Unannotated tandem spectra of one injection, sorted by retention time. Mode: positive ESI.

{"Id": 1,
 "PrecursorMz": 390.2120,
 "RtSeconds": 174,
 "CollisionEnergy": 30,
 "mz_array": [74.097, 88.112, 135.112, 147.845, 323.688, 340.939],
 "intensity_array": [63, 100, 61, 52, 63, 58]}

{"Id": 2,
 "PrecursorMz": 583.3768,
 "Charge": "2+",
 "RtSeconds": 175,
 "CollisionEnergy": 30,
 "mz_array": [123.116, 184.169, 202.107, 216.123, 325.722, 334.728, 375.767, 432.783, 433.283, 476.318, 485.283, 533.332, 583.377, 868.549],
 "intensity_array": [15, 26, 16, 79, 13, 11, 13, 18, 12, 20, 11, 14, 100, 26]}

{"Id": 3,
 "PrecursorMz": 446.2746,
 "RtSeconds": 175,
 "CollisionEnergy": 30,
 "mz_array": [56.027, 88.112, 99.044, 102.091, 102.127, 140.182, 184.134, 202.108, 284.684, 334.726],
 "intensity_array": [36, 100, 37, 50, 43, 38, 49, 42, 44, 53]}

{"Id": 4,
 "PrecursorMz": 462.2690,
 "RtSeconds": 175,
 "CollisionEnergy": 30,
 "mz_array": [59.060, 88.112, 99.044, 165.071],
 "intensity_array": [32, 100, 42, 38]}

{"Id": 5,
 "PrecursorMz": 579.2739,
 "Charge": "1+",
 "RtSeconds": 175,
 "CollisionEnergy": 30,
 "mz_array": [134.001, 331.091, 488.448, 561.266, 579.275],
 "intensity_array": [3, 3, 4, 12, 100]}

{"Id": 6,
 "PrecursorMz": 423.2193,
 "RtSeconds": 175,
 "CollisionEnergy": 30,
 "mz_array": [109.101, 209.985, 246.844],
 "intensity_array": [91, 92, 100]}

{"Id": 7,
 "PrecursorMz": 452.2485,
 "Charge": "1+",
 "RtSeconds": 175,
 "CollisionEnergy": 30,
 "mz_array": [73.019, 88.112, 89.059, 169.022],
 "intensity_array": [61, 66, 100, 50]}

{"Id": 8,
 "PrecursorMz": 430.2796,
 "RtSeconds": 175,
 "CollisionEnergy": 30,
 "mz_array": [83.096, 88.112, 150.183, 254.059],
 "intensity_array": [28, 100, 33, 32]}

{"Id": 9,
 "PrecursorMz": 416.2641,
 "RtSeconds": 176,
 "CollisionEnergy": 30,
 "mz_array": [88.112, 92.903, 170.086, 411.351],
 "intensity_array": [100, 37, 31, 32]}

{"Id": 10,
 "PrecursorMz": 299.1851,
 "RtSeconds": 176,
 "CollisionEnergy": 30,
 "mz_array": [76.693, 94.408, 106.619, 120.827, 154.799],
 "intensity_array": [78, 100, 75, 89, 83]}

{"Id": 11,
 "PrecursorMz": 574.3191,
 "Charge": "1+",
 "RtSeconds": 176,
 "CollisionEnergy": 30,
 "mz_array": [69.033, 95.016, 111.044, 119.085, 120.089, 129.054, 133.064, 135.080, 171.047, 185.098, 189.057, 271.136, 289.146, 421.204],
 "intensity_array": [2, 2, 2, 100, 3, 3, 6, 2, 2, 2, 2, 8, 2, 2]}

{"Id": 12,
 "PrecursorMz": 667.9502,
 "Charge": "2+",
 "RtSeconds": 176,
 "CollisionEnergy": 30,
 "mz_array": [184.073, 184.169, 385.267, 476.315, 476.818, 517.355, 517.858, 617.906, 618.408, 667.950, 868.561, 869.555, 1151.733, 1152.733],
 "intensity_array": [7, 31, 7, 15, 7, 34, 17, 17, 9, 100, 15, 7, 9, 7]}

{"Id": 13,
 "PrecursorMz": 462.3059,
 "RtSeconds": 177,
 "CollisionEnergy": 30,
 "mz_array": [55.469, 88.112, 97.065, 113.059, 124.425],
 "intensity_array": [30, 100, 41, 34, 32]}

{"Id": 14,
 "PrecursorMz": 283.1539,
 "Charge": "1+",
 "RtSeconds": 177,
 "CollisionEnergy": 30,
 "mz_array": [104.992, 145.145, 229.971, 283.150],
 "intensity_array": [97, 97, 77, 100]}

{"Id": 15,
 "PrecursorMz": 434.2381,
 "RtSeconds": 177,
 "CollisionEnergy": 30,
 "mz_array": [88.112, 97.064, 167.109, 169.085],
 "intensity_array": [100, 52, 38, 56]}

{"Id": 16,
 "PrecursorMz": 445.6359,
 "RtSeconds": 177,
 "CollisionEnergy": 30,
 "mz_array": [59.060, 88.112, 102.092, 102.128, 123.081, 123.117, 143.113, 184.134, 202.108, 284.186, 334.727],
 "intensity_array": [73, 86, 51, 67, 60, 100, 38, 55, 85, 47, 62]}

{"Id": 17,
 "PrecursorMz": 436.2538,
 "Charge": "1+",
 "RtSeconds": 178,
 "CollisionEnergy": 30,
 "mz_array": [99.044, 201.031, 282.235, 295.895, 304.190],
 "intensity_array": [100, 60, 65, 59, 59]}

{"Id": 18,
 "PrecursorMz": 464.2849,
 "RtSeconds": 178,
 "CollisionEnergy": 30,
 "mz_array": [75.944, 89.736, 97.065, 106.413, 151.861, 157.314, 214.379],
 "intensity_array": [81, 92, 90, 100, 98, 84, 100]}

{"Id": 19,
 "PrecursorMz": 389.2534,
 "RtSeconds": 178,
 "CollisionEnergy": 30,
 "mz_array": [50.928, 59.060, 96.101, 123.117, 143.094, 155.190, 169.086, 202.108, 216.123, 233.070, 296.218],
 "intensity_array": [51, 63, 58, 65, 100, 51, 78, 78, 60, 51, 58]}

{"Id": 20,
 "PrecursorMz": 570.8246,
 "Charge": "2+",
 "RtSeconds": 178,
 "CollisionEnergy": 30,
 "mz_array": [123.117, 133.086, 177.112, 202.107, 216.123, 284.684, 285.186, 332.723, 371.227, 391.745, 463.762, 464.265, 485.286, 570.825],
 "intensity_array": [31, 100, 33, 28, 51, 95, 41, 27, 40, 52, 25, 28, 26, 45]}

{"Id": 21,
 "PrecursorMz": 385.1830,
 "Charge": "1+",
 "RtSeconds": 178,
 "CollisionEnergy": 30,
 "mz_array": [97.065, 102.128, 123.041, 123.081, 311.361],
 "intensity_array": [100, 63, 80, 54, 68]}

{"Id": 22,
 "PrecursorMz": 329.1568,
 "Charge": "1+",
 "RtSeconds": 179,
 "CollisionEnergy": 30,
 "mz_array": [53.809, 56.798, 102.524, 274.413, 329.157],
 "intensity_array": [86, 100, 85, 89, 100]}

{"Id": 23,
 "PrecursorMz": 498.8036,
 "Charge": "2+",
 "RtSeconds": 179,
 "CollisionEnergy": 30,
 "mz_array": [123.116, 159.065, 202.108, 216.123, 284.185, 284.684, 285.183, 291.195, 391.744, 392.244, 485.288, 498.802, 699.404, 700.401],
 "intensity_array": [32, 13, 19, 100, 11, 36, 15, 12, 55, 25, 15, 40, 23, 10]}

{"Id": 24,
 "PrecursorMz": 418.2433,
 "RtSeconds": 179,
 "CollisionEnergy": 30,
 "mz_array": [53.850, 58.196, 65.563, 80.778, 88.112, 99.656, 147.132, 241.393, 330.721],
 "intensity_array": [46, 56, 49, 50, 100, 47, 54, 44, 54]}

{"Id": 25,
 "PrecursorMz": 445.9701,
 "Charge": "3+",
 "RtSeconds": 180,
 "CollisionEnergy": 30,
 "mz_array": [173.832, 184.171, 202.108, 234.177, 240.378, 284.685, 285.184, 334.728, 335.230, 445.970, 585.378, 665.732],
 "intensity_array": [22, 27, 29, 42, 24, 60, 25, 100, 54, 56, 71, 26]}

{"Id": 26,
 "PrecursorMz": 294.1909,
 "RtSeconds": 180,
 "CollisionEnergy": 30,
 "mz_array": [53.227, 58.084, 61.620, 65.511, 69.825, 94.213, 143.018, 206.480, 254.994],
 "intensity_array": [76, 79, 82, 83, 86, 80, 84, 100, 86]}

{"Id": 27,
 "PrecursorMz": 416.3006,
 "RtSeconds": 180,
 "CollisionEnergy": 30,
 "mz_array": [88.112, 97.065, 113.059, 119.085, 174.117, 334.019, 378.077],
 "intensity_array": [100, 41, 34, 62, 32, 28, 28]}

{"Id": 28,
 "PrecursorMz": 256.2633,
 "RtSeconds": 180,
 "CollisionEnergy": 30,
 "mz_array": [50.941, 136.918, 193.121, 256.262],
 "intensity_array": [14, 13, 18, 100]}

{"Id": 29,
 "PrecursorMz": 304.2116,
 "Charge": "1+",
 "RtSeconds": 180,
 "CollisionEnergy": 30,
 "mz_array": [54.809, 55.068, 66.931, 90.267, 103.052, 130.392, 223.539],
 "intensity_array": [90, 71, 92, 74, 74, 77, 100]}

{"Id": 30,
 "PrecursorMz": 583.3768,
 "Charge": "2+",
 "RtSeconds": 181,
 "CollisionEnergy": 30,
 "mz_array": [123.117, 184.169, 202.107, 216.123, 284.683, 325.722, 334.727, 375.767, 432.783, 476.317, 476.818, 533.332, 583.377, 868.553],
 "intensity_array": [22, 20, 15, 62, 11, 12, 15, 19, 17, 31, 15, 15, 100, 20]}

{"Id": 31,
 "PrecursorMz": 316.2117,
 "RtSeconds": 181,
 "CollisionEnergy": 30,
 "mz_array": [88.112, 102.091, 111.044, 316.214],
 "intensity_array": [52, 74, 86, 100]}

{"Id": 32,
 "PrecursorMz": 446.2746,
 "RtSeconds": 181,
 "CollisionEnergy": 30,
 "mz_array": [76.110, 88.112, 102.091, 102.128, 106.971, 123.117, 184.134, 184.169, 202.107, 275.907, 285.185],
 "intensity_array": [32, 100, 50, 35, 26, 76, 80, 36, 33, 28, 42]}

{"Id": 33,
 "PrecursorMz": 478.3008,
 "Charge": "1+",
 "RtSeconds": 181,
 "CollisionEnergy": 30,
 "mz_array": [97.064, 99.044, 100.083, 197.124, 207.798, 431.869],
 "intensity_array": [76, 100, 73, 60, 75, 65]}

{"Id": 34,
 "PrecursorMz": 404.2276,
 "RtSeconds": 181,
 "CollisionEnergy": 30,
 "mz_array": [57.099, 88.112, 283.262, 284.266],
 "intensity_array": [34, 100, 39, 89]}

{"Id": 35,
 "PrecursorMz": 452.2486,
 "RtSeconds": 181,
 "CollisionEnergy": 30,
 "mz_array": [97.064, 99.044, 110.960, 123.117, 133.087, 174.199, 252.741],
 "intensity_array": [74, 70, 69, 100, 91, 73, 71]}

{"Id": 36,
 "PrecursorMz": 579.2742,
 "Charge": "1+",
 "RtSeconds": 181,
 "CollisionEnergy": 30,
 "mz_array": [184.073, 502.398, 561.260, 579.274],
 "intensity_array": [4, 3, 8, 100]}

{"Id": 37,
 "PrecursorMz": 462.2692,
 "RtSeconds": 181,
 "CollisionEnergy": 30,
 "mz_array": [88.112, 97.064, 99.044, 137.097, 234.176, 334.728],
 "intensity_array": [100, 60, 71, 70, 58, 97]}

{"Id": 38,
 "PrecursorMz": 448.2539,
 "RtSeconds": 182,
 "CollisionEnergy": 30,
 "mz_array": [88.112, 99.043, 156.253, 225.727, 263.251],
 "intensity_array": [100, 22, 19, 20, 23]}

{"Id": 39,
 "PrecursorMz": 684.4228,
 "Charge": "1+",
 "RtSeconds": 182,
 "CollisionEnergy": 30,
 "mz_array": [163.041, 184.052, 184.073, 674.809],
 "intensity_array": [2, 4, 100, 2]}

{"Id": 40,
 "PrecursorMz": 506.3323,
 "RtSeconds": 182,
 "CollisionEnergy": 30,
 "mz_array": [88.112, 99.044, 113.060, 115.075, 181.944],
 "intensity_array": [100, 40, 56, 37, 33]}

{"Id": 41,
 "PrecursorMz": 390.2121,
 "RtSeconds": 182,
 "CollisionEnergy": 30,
 "mz_array": [52.959, 61.927, 69.042, 88.112, 97.065, 123.117, 124.994, 309.063],
 "intensity_array": [55, 51, 62, 70, 65, 100, 53, 50]}

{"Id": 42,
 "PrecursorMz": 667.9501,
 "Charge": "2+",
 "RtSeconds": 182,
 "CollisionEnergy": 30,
 "mz_array": [184.169, 202.107, 325.722, 375.764, 385.269, 476.316, 517.355, 517.859, 617.904, 618.407, 667.951, 868.550, 869.562, 1151.728],
 "intensity_array": [37, 8, 6, 10, 6, 13, 39, 20, 18, 12, 100, 17, 7, 12]}

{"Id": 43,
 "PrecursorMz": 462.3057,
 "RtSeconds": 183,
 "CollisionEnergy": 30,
 "mz_array": [88.112, 97.065, 131.862, 166.951],
 "intensity_array": [100, 59, 50, 49]}

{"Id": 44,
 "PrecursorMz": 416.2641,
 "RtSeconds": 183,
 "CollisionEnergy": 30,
 "mz_array": [64.015, 74.097, 88.112, 109.101, 119.086, 120.089, 343.752],
 "intensity_array": [43, 57, 100, 46, 71, 44, 43]}

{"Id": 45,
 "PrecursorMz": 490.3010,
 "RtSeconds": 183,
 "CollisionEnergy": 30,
 "mz_array": [74.097, 77.049, 88.112, 100.892, 159.031, 363.703],
 "intensity_array": [34, 26, 100, 26, 32, 30]}

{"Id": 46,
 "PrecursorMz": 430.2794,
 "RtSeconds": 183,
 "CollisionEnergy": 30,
 "mz_array": [88.112, 102.128, 119.120, 180.874],
 "intensity_array": [100, 49, 44, 32]}

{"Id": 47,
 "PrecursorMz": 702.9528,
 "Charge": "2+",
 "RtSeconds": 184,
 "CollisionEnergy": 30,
 "mz_array": [166.159, 184.073, 202.107, 216.123, 298.201, 312.715, 325.725, 341.243, 495.342, 541.343, 574.371, 636.930, 702.953, 1107.701],
 "intensity_array": [16, 60, 29, 37, 29, 34, 14, 16, 15, 15, 18, 20, 100, 25]}

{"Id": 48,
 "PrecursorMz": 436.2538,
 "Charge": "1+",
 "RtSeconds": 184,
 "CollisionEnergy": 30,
 "mz_array": [51.147, 51.361, 58.447, 97.065, 102.186, 110.327, 123.117],
 "intensity_array": [74, 62, 71, 92, 66, 73, 100]}

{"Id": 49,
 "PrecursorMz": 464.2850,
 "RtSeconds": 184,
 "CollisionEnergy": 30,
 "mz_array": [75.819, 88.112, 161.223, 271.686, 383.496],
 "intensity_array": [74, 100, 78, 70, 75]}

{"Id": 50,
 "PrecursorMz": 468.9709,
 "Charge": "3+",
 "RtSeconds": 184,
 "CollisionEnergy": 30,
 "mz_array": [202.107, 212.165, 216.123, 283.175, 284.684, 312.716, 313.216, 391.743, 397.597, 398.267, 468.971, 485.283, 541.350, 699.405],
 "intensity_array": [74, 27, 57, 25, 48, 72, 29, 28, 39, 30, 100, 31, 26, 29]}

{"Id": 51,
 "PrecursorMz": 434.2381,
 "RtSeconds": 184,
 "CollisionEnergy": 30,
 "mz_array": [88.112, 109.102, 272.851, 316.805, 418.217],
 "intensity_array": [100, 50, 51, 46, 56]}

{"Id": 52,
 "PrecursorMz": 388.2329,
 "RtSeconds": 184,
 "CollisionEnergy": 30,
 "mz_array": [59.202, 64.335, 81.832, 88.112, 184.073, 221.346, 284.520, 302.207],
 "intensity_array": [24, 22, 21, 100, 51, 21, 22, 24]}

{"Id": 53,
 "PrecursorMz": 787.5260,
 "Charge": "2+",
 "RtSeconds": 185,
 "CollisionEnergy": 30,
 "mz_array": [184.073, 184.170, 202.107, 285.183, 341.244, 375.765, 476.317, 517.357, 617.905, 636.936, 737.485, 787.526, 1151.739, 1390.885],
 "intensity_array": [32, 17, 10, 15, 15, 11, 14, 9, 10, 15, 11, 100, 14, 8]}

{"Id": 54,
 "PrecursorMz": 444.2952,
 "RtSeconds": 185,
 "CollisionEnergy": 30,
 "mz_array": [73.096, 88.112, 147.936],
 "intensity_array": [36, 100, 41]}

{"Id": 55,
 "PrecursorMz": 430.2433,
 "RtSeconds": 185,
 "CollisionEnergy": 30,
 "mz_array": [88.112, 111.080, 188.623, 257.061],
 "intensity_array": [100, 24, 32, 23]}

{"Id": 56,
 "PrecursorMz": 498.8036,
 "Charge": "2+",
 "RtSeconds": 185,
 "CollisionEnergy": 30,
 "mz_array": [123.117, 159.065, 202.107, 216.123, 217.127, 284.186, 284.684, 285.185, 291.194, 391.743, 392.246, 485.287, 498.804, 699.407],
 "intensity_array": [37, 11, 20, 100, 8, 11, 30, 12, 17, 58, 30, 12, 42, 24]}

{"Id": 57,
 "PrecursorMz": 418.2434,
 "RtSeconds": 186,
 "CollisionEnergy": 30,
 "mz_array": [70.950, 74.096, 88.112, 97.064, 99.044, 320.299, 342.851],
 "intensity_array": [32, 42, 100, 44, 47, 35, 40]}

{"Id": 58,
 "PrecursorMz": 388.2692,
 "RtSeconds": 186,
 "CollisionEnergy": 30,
 "mz_array": [78.600, 80.506, 87.408, 88.112, 102.128, 108.812, 114.218, 181.741, 184.073],
 "intensity_array": [14, 14, 17, 100, 16, 14, 16, 14, 31]}

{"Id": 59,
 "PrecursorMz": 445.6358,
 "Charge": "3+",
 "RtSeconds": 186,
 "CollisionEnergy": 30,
 "mz_array": [184.135, 202.109, 234.178, 284.184, 284.684, 285.183, 334.729, 335.231, 412.273, 423.190, 445.634, 585.377, 640.743],
 "intensity_array": [19, 25, 25, 25, 46, 52, 90, 34, 59, 25, 100, 64, 23]}

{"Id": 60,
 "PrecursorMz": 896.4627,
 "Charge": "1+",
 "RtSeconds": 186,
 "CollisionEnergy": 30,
 "mz_array": [153.092, 155.107, 184.073, 225.112, 395.208, 405.827, 479.084, 577.404, 713.441, 878.525],
 "intensity_array": [10, 8, 57, 100, 25, 6, 6, 6, 11, 6]}

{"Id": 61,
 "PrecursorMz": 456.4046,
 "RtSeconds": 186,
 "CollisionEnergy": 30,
 "mz_array": [54.021, 88.112, 115.062, 148.821, 165.926, 176.170, 383.082],
 "intensity_array": [57, 100, 50, 51, 57, 52, 54]}

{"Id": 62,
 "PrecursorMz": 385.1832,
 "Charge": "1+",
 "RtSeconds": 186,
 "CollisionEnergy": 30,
 "mz_array": [88.112, 179.106, 191.106],
 "intensity_array": [100, 70, 64]}

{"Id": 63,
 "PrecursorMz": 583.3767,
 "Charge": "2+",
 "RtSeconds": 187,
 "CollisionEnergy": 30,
 "mz_array": [123.117, 184.169, 202.107, 216.123, 325.722, 334.727, 375.767, 432.782, 476.317, 476.818, 485.285, 533.333, 583.377, 868.552],
 "intensity_array": [22, 22, 14, 68, 12, 14, 18, 22, 25, 13, 11, 13, 100, 23]}

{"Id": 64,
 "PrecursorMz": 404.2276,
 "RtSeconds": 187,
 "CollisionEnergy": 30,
 "mz_array": [51.209, 88.112, 115.075, 144.730, 222.679, 265.499, 276.248],
 "intensity_array": [36, 100, 40, 32, 32, 31, 30]}

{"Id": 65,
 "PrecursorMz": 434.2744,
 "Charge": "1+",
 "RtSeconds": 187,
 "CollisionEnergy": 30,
 "mz_array": [59.060, 66.801, 74.096, 88.112, 106.837],
 "intensity_array": [37, 28, 47, 100, 27]}

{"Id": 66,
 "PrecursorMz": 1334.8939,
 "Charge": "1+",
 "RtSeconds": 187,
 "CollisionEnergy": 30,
 "mz_array": [166.159, 178.219, 184.169, 202.109, 285.180, 385.270, 467.352, 573.315, 668.451, 750.521, 951.619, 1033.700, 1234.807, 1334.891],
 "intensity_array": [9, 4, 43, 6, 11, 13, 10, 4, 15, 6, 13, 10, 11, 100]}

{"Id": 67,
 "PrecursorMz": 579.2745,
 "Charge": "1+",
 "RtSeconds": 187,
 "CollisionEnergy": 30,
 "mz_array": [266.014, 295.065, 493.236, 543.696, 579.273],
 "intensity_array": [7, 7, 8, 8, 100]}

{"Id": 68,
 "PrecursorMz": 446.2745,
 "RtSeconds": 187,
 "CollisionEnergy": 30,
 "mz_array": [59.060, 88.112, 109.005, 123.079, 123.117, 148.110, 284.684, 285.184, 334.729],
 "intensity_array": [38, 100, 28, 34, 48, 29, 59, 60, 46]}

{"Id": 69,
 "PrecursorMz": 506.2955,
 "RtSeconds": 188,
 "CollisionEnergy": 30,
 "mz_array": [61.971, 88.112, 151.830, 283.147, 295.344],
 "intensity_array": [24, 100, 27, 27, 26]}

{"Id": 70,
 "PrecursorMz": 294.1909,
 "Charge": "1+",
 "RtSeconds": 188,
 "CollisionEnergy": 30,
 "mz_array": [52.212, 53.206, 62.783, 65.870],
 "intensity_array": [100, 96, 86, 88]}

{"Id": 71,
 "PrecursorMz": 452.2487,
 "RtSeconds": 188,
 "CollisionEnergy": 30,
 "mz_array": [51.992, 88.112, 89.060, 97.065, 133.085],
 "intensity_array": [54, 51, 60, 72, 100]}

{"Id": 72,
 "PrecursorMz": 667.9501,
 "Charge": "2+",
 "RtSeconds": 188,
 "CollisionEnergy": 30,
 "mz_array": [184.169, 202.107, 302.197, 375.767, 476.318, 476.816, 517.356, 517.860, 617.907, 618.406, 667.950, 868.563, 869.554, 1151.717],
 "intensity_array": [27, 9, 6, 13, 22, 8, 27, 10, 21, 15, 100, 10, 6, 10]}

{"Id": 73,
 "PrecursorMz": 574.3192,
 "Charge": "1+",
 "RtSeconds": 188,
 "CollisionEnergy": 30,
 "mz_array": [78.083, 79.950, 119.085, 123.081, 245.835, 288.189, 293.030],
 "intensity_array": [7, 7, 100, 8, 7, 8, 7]}

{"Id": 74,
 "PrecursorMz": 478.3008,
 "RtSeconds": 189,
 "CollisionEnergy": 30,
 "mz_array": [59.060, 88.112, 99.044, 221.912, 239.265],
 "intensity_array": [79, 100, 87, 86, 84]}

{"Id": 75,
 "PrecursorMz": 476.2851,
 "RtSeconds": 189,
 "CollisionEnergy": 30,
 "mz_array": [59.004, 59.060, 88.112, 97.064, 99.044, 143.845],
 "intensity_array": [50, 59, 100, 54, 54, 52]}

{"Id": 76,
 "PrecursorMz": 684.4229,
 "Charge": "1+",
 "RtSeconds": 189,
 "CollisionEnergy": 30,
 "mz_array": [82.006, 86.096, 109.101, 184.073, 207.998, 406.253, 684.423],
 "intensity_array": [3, 5, 3, 100, 3, 3, 4]}

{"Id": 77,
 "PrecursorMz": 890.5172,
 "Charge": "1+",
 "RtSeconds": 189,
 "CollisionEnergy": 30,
 "mz_array": [104.107, 184.052, 184.073, 185.076, 486.701, 844.482],
 "intensity_array": [2, 3, 100, 3, 2, 3]}

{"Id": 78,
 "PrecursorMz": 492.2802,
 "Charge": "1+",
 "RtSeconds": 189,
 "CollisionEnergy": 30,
 "mz_array": [57.013, 59.060, 70.953, 88.112, 99.044, 227.958],
 "intensity_array": [61, 62, 79, 100, 79, 58]}

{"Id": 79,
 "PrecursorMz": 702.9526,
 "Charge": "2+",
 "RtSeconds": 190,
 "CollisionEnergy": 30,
 "mz_array": [166.159, 184.073, 202.107, 216.123, 298.201, 312.714, 341.242, 423.323, 454.304, 495.342, 541.346, 636.928, 702.953, 1107.706],
 "intensity_array": [18, 98, 34, 35, 29, 43, 18, 15, 14, 17, 19, 16, 100, 23]}

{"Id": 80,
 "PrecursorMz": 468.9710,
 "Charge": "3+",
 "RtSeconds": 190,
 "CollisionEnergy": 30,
 "mz_array": [202.107, 216.122, 283.176, 284.185, 284.682, 312.716, 391.742, 397.600, 397.932, 398.266, 454.305, 468.971, 485.292, 541.348],
 "intensity_array": [100, 94, 36, 47, 42, 84, 50, 50, 62, 26, 28, 82, 37, 57]}

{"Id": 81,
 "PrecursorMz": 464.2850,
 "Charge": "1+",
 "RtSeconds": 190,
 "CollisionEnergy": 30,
 "mz_array": [88.112, 90.984, 97.065, 191.069, 270.853, 279.023],
 "intensity_array": [100, 55, 57, 59, 54, 60]}

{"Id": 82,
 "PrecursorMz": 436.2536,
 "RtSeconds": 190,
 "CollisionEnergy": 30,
 "mz_array": [60.081, 97.065, 99.044, 298.861],
 "intensity_array": [65, 69, 100, 60]}

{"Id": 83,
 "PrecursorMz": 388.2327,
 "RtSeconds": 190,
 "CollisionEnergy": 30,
 "mz_array": [88.112, 184.074, 191.142, 336.237],
 "intensity_array": [100, 53, 26, 28]}

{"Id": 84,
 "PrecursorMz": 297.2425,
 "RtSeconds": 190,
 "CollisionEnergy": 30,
 "mz_array": [95.084, 109.101, 173.100, 276.818, 279.232, 297.240],
 "intensity_array": [81, 83, 62, 63, 62, 100]}

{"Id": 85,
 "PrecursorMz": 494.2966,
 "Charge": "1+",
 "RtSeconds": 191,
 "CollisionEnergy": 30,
 "mz_array": [136.119, 193.238, 230.817, 339.289],
 "intensity_array": [55, 52, 58, 100]}

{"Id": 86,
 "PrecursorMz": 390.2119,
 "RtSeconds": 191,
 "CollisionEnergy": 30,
 "mz_array": [88.112, 121.101, 123.080, 123.117, 149.022, 355.858, 357.875],
 "intensity_array": [100, 50, 55, 62, 63, 58, 51]}

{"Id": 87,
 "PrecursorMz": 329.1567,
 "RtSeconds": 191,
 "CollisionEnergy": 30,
 "mz_array": [66.013, 196.989, 203.106, 288.693],
 "intensity_array": [100, 80, 78, 88]}

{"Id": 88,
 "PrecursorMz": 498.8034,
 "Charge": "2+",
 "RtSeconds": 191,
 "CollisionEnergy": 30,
 "mz_array": [123.117, 159.065, 202.107, 216.123, 284.185, 284.683, 285.184, 291.193, 391.743, 392.245, 485.285, 498.803, 699.406, 700.410],
 "intensity_array": [35, 10, 22, 100, 11, 26, 13, 13, 54, 20, 15, 41, 28, 9]}

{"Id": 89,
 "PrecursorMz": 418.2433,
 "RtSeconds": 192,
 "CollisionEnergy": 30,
 "mz_array": [59.060, 88.112, 99.044, 366.322, 384.455],
 "intensity_array": [65, 74, 100, 71, 63]}

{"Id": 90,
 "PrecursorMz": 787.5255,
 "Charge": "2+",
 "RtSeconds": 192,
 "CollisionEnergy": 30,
 "mz_array": [166.159, 184.072, 184.168, 202.107, 341.244, 423.322, 617.908, 618.407, 636.937, 750.531, 751.527, 787.528, 1151.734, 1152.738],
 "intensity_array": [11, 31, 22, 7, 17, 6, 10, 8, 13, 7, 38, 100, 8, 6]}

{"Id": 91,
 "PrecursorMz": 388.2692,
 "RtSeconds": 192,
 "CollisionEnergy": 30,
 "mz_array": [60.962, 88.112, 184.074, 302.825],
 "intensity_array": [26, 100, 54, 25]}

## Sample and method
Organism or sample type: Caenorhabditis elegans
Acquired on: Thermo Orbitrap ID-X Tribrid
Sample: medium: NGM plates with OP50, 51 mM NaCl; genotype: osm-8(dr170) mutant; material: whole worms (day 1 adults); method: positive mode lipidomics, C18; time: day 1 adult; sample source: C.Elegans tissue
Data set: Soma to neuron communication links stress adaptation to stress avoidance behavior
